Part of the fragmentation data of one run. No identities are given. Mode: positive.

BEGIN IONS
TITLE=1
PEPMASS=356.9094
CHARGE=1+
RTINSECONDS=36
90.9771 100
220.9344 80
287.8842 7
288.9218 35
END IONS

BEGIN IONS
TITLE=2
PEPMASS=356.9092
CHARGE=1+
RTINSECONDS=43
90.9771 100
220.9345 77
288.9218 29
END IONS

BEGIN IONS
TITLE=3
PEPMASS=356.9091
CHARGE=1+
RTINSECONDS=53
90.9771 100
220.9344 85
287.8853 7
288.9216 40
END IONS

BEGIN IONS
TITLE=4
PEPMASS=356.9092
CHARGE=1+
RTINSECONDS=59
90.9771 100
220.9346 84
287.8847 7
288.9218 37
END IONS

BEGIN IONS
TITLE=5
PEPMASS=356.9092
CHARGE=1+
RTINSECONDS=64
90.9772 100
220.9346 89
287.8844 7
288.9218 41
END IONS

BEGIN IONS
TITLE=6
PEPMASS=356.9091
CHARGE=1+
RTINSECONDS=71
90.9771 100
220.9345 85
287.8855 6
288.9218 40
END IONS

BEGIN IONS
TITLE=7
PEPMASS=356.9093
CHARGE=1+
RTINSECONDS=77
90.9771 100
220.9345 83
287.8862 5
288.9218 37
END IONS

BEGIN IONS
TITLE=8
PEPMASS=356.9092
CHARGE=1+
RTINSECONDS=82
90.9771 100
220.9345 90
287.8846 7
288.9217 38
END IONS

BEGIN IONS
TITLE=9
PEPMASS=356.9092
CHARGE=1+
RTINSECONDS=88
90.9771 100
220.9344 82
287.8872 5
288.9217 33
END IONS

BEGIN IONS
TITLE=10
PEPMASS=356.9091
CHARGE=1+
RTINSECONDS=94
90.9771 100
220.9344 82
287.8861 4
288.9217 36
END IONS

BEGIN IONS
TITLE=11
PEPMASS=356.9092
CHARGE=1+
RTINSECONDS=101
90.9771 100
220.9345 83
287.8846 5
288.9219 39
END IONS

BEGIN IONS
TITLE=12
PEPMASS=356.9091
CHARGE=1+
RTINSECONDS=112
90.9772 100
220.9345 88
287.8848 6
288.9218 37
END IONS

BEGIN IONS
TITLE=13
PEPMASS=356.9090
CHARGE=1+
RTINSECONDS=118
90.9772 100
220.9345 80
287.8840 5
288.9218 33
END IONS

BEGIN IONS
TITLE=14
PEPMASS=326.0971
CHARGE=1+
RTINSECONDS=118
103.0132 2
128.9923 5
146.0187 3
172.9819 3
212.0656 3
216.1014 1
224.0652 4
238.0808 1
262.1071 1
268.0557 33
275.8958 2
280.1162 2
282.1075 15
297.8789 1
308.1132 2
308.6825 2
326.0968 100
END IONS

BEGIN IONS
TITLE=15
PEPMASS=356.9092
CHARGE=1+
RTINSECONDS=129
90.9772 100
220.9344 79
287.8849 7
288.9218 38
END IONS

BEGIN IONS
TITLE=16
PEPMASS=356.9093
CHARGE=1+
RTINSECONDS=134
90.9771 100
220.9345 89
287.8859 5
288.9217 34
END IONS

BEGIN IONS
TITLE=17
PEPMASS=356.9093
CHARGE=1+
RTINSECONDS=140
90.9771 100
220.9346 84
287.8861 4
288.9218 35
END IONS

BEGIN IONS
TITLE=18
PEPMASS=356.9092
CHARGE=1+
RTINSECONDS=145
90.9771 100
220.9345 84
287.8837 6
288.9219 36
END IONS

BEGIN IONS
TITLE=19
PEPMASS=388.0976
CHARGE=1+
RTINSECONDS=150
117.9878 48
146.0193 7
158.0188 100
161.0183 4
198.0505 6
199.0340 15
216.0237 5
228.0610 5
232.0199 9
250.0814 5
254.0759 6
268.0912 16
298.0654 16
304.1152 8
308.6731 6
326.0981 5
356.0706 12
371.0936 5
388.0986 16
END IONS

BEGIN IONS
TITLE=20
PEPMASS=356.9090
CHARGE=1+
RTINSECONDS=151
90.9771 100
220.9345 81
287.8847 5
288.9218 36
END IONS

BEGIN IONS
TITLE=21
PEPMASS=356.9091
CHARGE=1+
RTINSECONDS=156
90.9771 100
220.9343 81
287.8855 5
288.9217 32
END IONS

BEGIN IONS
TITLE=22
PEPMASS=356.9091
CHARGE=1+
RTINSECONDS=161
90.9771 100
220.9344 89
288.9219 38
END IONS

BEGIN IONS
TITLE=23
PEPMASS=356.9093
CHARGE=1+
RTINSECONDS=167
90.9771 100
220.9344 87
287.8853 6
288.9217 36
END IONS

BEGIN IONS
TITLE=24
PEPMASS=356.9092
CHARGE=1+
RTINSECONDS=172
90.9771 100
220.9344 80
287.8848 5
288.9219 37
END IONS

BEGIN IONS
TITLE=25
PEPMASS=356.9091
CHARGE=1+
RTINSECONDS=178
90.9771 100
220.9345 71
287.8849 6
288.9215 32
END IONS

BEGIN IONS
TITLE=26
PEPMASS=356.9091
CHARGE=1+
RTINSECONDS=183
90.9771 100
220.9344 80
287.8854 5
288.9217 36
END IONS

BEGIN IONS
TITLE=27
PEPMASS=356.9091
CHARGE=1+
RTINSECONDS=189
90.9771 100
220.9344 81
287.8849 6
288.9217 39
END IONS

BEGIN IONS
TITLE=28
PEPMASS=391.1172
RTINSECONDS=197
149.0234 100
167.0342 10
260.0951 7
278.1059 17
288.0903 6
296.1168 6
304.0852 11
306.1009 16
322.0963 18
324.1129 8
350.0906 36
368.1016 100
386.1129 5
391.1170 6
END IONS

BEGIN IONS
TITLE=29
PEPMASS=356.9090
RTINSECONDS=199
90.9772 100
220.9344 77
287.8853 5
288.9220 32
END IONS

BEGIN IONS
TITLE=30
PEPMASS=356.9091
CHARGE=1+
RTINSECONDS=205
90.9772 100
220.9344 81
287.8855 6
288.9220 40
END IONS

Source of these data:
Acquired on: Q Exactive
Sample: run type: standard; method: Q Exactive, positive mode, top5 DDA; material: standard isodomoic acid A
Project: Pseudonitzschia Cell Extracts 191228
Tags: Pseudo-Nitzschia, Metabolomics, GNPS
